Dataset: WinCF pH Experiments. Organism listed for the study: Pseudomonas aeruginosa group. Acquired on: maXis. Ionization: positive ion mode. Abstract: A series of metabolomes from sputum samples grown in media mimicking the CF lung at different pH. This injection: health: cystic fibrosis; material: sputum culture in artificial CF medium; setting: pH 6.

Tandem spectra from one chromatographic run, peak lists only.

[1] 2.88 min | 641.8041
(127.0822,21.5) (171.0741,16.0) (210.0866,15.4) (471.7191,49.7) (472.2162,33.5) (472.7223,21.1) (539.7609,16.2) (556.7532,100.0) (557.2543,66.3) (641.8018,24.9)

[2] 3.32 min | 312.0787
(121.0206,14.5) (234.1041,16.9) (238.0409,24.3) (252.0593,100.0) (253.0657,30.0) (266.0757,29.3) (267.0808,62.2) (268.0845,18.6) (269.0900,17.9) (312.0817,26.8)

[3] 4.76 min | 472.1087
(166.0440,14.5) (247.0464,100.0) (248.0395,13.1) (249.0454,15.2) (251.0949,15.2) (251.1674,19.6) (253.1686,14.0) (257.0994,14.3) (263.0104,15.6) (390.9827,14.3)

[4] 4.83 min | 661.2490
(142.9434,8.0) (207.1378,12.7) (225.0670,7.8) (247.0511,8.7) (302.1704,7.5) (324.0452,8.4) (437.1941,100.0) (438.1986,41.3) (441.2913,14.5) (525.0242,8.6)

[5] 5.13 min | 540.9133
(153.0025,24.7) (200.9517,19.8) (352.9476,60.0) (353.9558,24.4) (354.9453,70.3) (355.9511,18.8) (379.0360,100.0) (381.0317,61.6) (382.0349,15.6) (540.9177,35.0)

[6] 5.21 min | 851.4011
(119.0800,11.4) (334.2150,12.0) (437.1968,100.0) (438.1976,31.7) (438.6891,11.0) (441.1990,12.5) (447.3371,13.1) (706.2697,15.4) (711.6047,11.4) (843.6278,11.6)

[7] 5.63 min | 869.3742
(138.9037,12.1) (184.0728,12.3) (335.0441,15.7) (418.9037,11.9) (437.1942,100.0) (438.1965,38.2) (453.1718,31.8) (454.1699,20.0) (455.1732,19.5) (458.1689,12.7)

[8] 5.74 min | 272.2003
(105.0690,16.7) (159.0657,100.0) (160.0667,27.4) (172.0751,69.5) (173.0835,23.1) (184.0751,61.9) (187.0976,18.1) (200.1110,25.2) (230.1458,19.5) (272.2019,57.4)

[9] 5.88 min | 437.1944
(120.0843,11.9) (158.9095,10.9) (173.0062,10.9) (269.1075,11.3) (281.1069,11.1) (291.1027,10.9) (315.1687,10.9) (332.8210,13.5) (382.0341,11.9) (437.1935,100.0)

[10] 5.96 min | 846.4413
(119.0831,41.3) (135.0784,22.9) (184.0746,22.5) (222.0921,12.2) (281.1301,16.1) (415.2107,97.7) (416.2119,39.1) (423.1791,14.2) (437.1938,100.0) (437.2880,15.0)

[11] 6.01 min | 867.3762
(284.3017,14.2) (303.2252,16.4) (304.2368,14.4) (341.2062,14.7) (399.1056,14.7) (437.1870,20.0) (438.1918,17.6) (453.1675,100.0) (454.1740,36.5) (455.1593,26.9)

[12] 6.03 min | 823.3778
(109.1028,16.0) (136.0741,11.6) (184.0690,22.8) (199.1684,11.0) (264.2791,12.5) (399.2371,12.8) (409.1727,12.5) (437.1943,100.0) (438.1955,19.3) (501.7586,11.6)

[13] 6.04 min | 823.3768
(343.2032,7.2) (409.1724,12.2) (410.1712,7.6) (415.3066,7.0) (437.1916,100.0) (438.1973,25.0) (439.2044,12.6) (440.2068,6.5) (453.1575,11.2) (821.5909,6.4)

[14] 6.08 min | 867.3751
(141.0673,11.4) (142.9435,10.2) (259.2234,11.7) (299.2198,12.0) (327.0976,10.7) (437.1867,22.9) (438.1975,10.2) (453.1669,100.0) (454.1687,43.0) (455.1728,27.9)

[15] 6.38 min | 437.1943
(86.0949,9.6) (102.0890,7.4) (103.0574,8.5) (119.0854,7.4) (166.0571,9.4) (210.1789,8.5) (213.0880,7.7) (303.1271,13.7) (304.1297,9.3) (437.1946,100.0)

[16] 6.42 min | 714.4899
(86.0949,12.8) (119.0833,16.2) (184.0674,13.6) (282.2794,76.6) (283.2811,40.0) (284.2865,18.6) (285.1841,14.1) (437.1938,100.0) (438.1973,19.9) (575.4917,13.8)

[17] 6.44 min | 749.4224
(184.0771,25.2) (206.1608,11.4) (335.2201,49.5) (337.1086,21.3) (337.2324,33.5) (337.2580,12.0) (437.1960,100.0) (437.2884,12.4) (438.1957,24.4) (605.5397,24.1)

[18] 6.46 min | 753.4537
(337.1058,16.1) (337.2303,8.1) (338.2391,9.7) (339.2488,36.5) (340.2554,11.0) (437.1925,100.0) (437.2556,15.0) (438.1967,27.6) (439.2027,8.2) (453.1736,7.7)

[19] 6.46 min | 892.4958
(337.2733,100.0) (338.2728,17.3) (338.3378,16.7) (339.2825,31.2) (340.2923,20.6) (361.1867,15.8) (415.2079,14.5) (437.1971,35.3) (478.2896,33.8) (479.3008,18.4)

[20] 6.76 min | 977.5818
(184.0722,42.4) (313.2706,56.2) (314.2738,38.1) (339.2906,32.4) (340.2881,28.3) (436.2767,31.1) (454.2936,73.0) (455.2992,34.5) (496.3388,40.4) (522.3536,100.0)

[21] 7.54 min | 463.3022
(113.1131,9.2) (135.1134,11.0) (144.0699,10.1) (209.1570,9.0) (294.3142,23.5) (338.1694,9.2) (377.1845,10.8) (448.3169,10.2) (460.3369,9.5) (463.3025,100.0)

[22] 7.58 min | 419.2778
(121.0632,11.4) (147.1138,15.3) (148.1171,10.3) (283.2614,21.2) (293.1345,16.5) (297.2764,13.3) (298.2817,12.7) (299.2788,12.3) (334.1745,12.3) (419.2757,100.0)

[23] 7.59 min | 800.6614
(124.9957,22.1) (184.0729,100.0) (185.0767,9.4) (264.2709,23.6) (282.2795,14.8) (602.5894,32.3) (603.5933,13.0) (620.5975,20.3) (782.6622,9.7) (783.6516,13.9)

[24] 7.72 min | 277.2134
(95.0811,13.4) (120.1037,13.0) (121.0262,29.7) (122.0329,26.0) (136.0855,21.3) (142.0797,16.1) (147.1063,12.8) (149.0223,100.0) (150.8769,17.1) (189.0685,13.4)

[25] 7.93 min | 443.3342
(124.1126,12.1) (173.0767,14.2) (199.0254,10.8) (221.1839,12.1) (242.1785,16.9) (321.2498,12.2) (329.2477,11.0) (349.3250,11.2) (365.2515,14.4) (443.3344,100.0)

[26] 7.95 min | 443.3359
(89.0545,13.5) (135.1111,14.2) (139.0935,13.1) (163.0353,14.0) (241.1228,12.7) (242.1786,29.6) (244.2132,14.8) (278.1881,12.7) (310.3104,12.5) (443.3327,100.0)

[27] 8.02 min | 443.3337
(91.0559,8.9) (93.0624,9.4) (107.0875,9.3) (116.0729,9.0) (149.8238,8.3) (155.0094,8.9) (184.0750,9.6) (274.2564,9.3) (312.2951,10.0) (443.3322,100.0)

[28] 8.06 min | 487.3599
(105.0628,7.9) (124.0926,8.3) (131.0522,8.4) (151.9017,9.4) (167.0626,9.2) (258.0119,8.2) (305.1648,8.3) (311.3042,14.3) (353.1209,8.3) (487.3605,100.0)

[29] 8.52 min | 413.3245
(98.0563,8.9) (99.0351,8.3) (114.0857,8.8) (125.0001,15.6) (131.0888,9.9) (301.1317,8.8) (317.2862,10.4) (327.2275,9.0) (333.2936,8.8) (413.3262,100.0)

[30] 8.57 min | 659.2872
(87.8747,13.7) (119.0843,19.9) (264.2698,16.0) (375.2804,14.5) (380.2837,15.0) (502.4971,14.4) (520.5137,13.1) (521.5046,15.2) (583.2531,16.0) (659.2871,100.0)

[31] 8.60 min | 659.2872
(95.0831,10.1) (119.0855,12.9) (264.2651,12.1) (361.2719,11.1) (395.0913,12.5) (397.1911,12.8) (520.5048,14.4) (583.2548,15.1) (639.3069,15.1) (659.2885,100.0)

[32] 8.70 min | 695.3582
(165.1110,45.6) (184.0710,24.4) (525.1955,16.3) (551.5007,43.7) (552.5055,31.6) (581.2428,46.5) (582.2439,16.9) (637.3040,100.0) (638.3010,28.1) (659.2874,29.0)

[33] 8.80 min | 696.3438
(184.0719,6.3) (525.1804,8.7) (551.5023,7.5) (581.2406,55.1) (582.2455,15.7) (637.3047,46.9) (638.3032,12.0) (639.2983,5.7) (659.2869,100.0) (660.2924,9.3)

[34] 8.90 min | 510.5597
(100.0844,12.4) (119.0865,18.1) (121.0994,12.1) (125.0823,15.7) (127.0374,11.9) (131.0705,12.8) (184.0717,19.5) (254.2839,23.0) (508.5784,23.3) (510.5609,100.0)

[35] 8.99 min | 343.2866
(81.0673,13.8) (109.0974,13.8) (125.0012,24.1) (184.0725,100.0) (240.2343,49.8) (256.2614,15.4) (262.1765,15.8) (264.2675,76.7) (265.2685,24.7) (341.2118,16.0)

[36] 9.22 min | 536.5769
(163.0659,7.0) (177.0852,7.1) (184.0730,7.0) (223.1275,7.1) (247.2421,7.2) (252.2751,11.4) (264.2715,17.8) (284.2957,9.7) (366.3732,7.0) (536.5789,100.0)

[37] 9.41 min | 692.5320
(184.0726,100.0) (185.0741,12.6) (237.2233,11.4) (239.2387,13.3) (309.2993,12.8) (549.4907,40.7) (550.4940,19.2) (551.5035,27.2) (551.5782,10.2) (552.5074,31.9)

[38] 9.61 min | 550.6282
(125.0844,15.0) (149.0973,16.8) (282.3101,15.2) (312.3270,14.6) (380.3981,24.7) (412.3861,15.7) (547.3424,17.2) (548.3175,16.8) (548.6178,21.2) (550.6283,100.0)

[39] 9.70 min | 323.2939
(93.0701,26.2) (94.0604,19.2) (111.0758,19.5) (160.0791,22.4) (165.0977,22.4) (173.1315,21.5) (195.1351,22.1) (251.2052,22.1) (256.2652,100.0) (279.0938,20.1)

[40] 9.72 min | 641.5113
(93.0664,14.8) (257.2431,14.0) (294.2073,14.8) (301.1384,15.1) (310.2964,15.5) (340.2912,23.9) (341.3111,13.3) (547.4172,17.2) (638.6013,17.8) (641.5161,100.0)

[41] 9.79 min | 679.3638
(271.2049,28.8) (279.1158,40.0) (335.1773,46.9) (453.1199,20.4) (509.1841,100.0) (510.1871,38.1) (565.2472,59.2) (621.3105,75.9) (622.3148,18.5) (643.2900,37.2)

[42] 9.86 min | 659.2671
(243.1733,34.8) (279.1130,43.2) (291.2346,24.8) (335.1740,28.1) (397.0621,25.0) (453.1218,39.9) (509.1866,100.0) (565.2457,52.8) (621.3009,40.1) (659.2665,36.1)

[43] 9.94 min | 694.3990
(182.1762,23.1) (184.0726,100.0) (279.1138,23.5) (509.1805,34.4) (510.1864,27.4) (550.5123,22.6) (551.5020,37.3) (552.5165,22.4) (565.2421,25.3) (621.3098,22.2)

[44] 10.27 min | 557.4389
(117.0517,14.9) (132.1034,14.0) (175.1514,18.1) (184.0727,14.6) (245.1958,14.2) (311.3027,15.6) (510.5461,19.2) (554.4998,14.6) (555.4617,28.1) (557.4379,100.0)

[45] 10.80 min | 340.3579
(86.0598,11.8) (91.0560,13.0) (101.0691,16.6) (109.0985,17.4) (122.0988,11.3) (199.1458,12.0) (202.0936,12.6) (212.0994,12.0) (231.1710,11.8) (340.3623,100.0)

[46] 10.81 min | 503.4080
(88.0742,93.9) (155.0786,73.5) (202.0795,69.4) (284.2907,100.0) (296.3213,82.7) (441.4323,82.7) (500.3832,74.5) (500.4321,95.9) (500.5157,82.7) (501.4731,70.4)

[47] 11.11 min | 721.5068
(184.0723,100.0) (185.0739,26.3) (283.2605,18.1) (551.3292,24.8) (577.5197,32.1) (578.5142,29.2) (579.5292,20.5) (608.4020,18.1) (663.4572,39.5) (719.4540,18.3)

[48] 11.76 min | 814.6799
(124.0868,15.3) (184.0718,100.0) (185.0814,27.6) (282.2736,23.4) (616.5925,29.0) (617.6146,20.8) (635.6166,14.3) (638.6071,18.1) (645.5491,16.7) (797.6636,15.3)

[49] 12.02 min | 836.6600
(125.0043,11.4) (147.9804,11.6) (179.1117,11.8) (184.0750,38.6) (227.2032,12.9) (264.2732,11.0) (311.2809,11.6) (455.7166,12.9) (688.2549,10.8) (836.6599,100.0)

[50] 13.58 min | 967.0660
(149.1361,15.7) (158.9468,15.1) (285.0899,12.9) (292.9570,14.2) (761.6189,13.1) (805.3250,16.2) (922.0050,100.0) (922.1086,20.1) (923.0192,36.5) (962.8464,13.8)
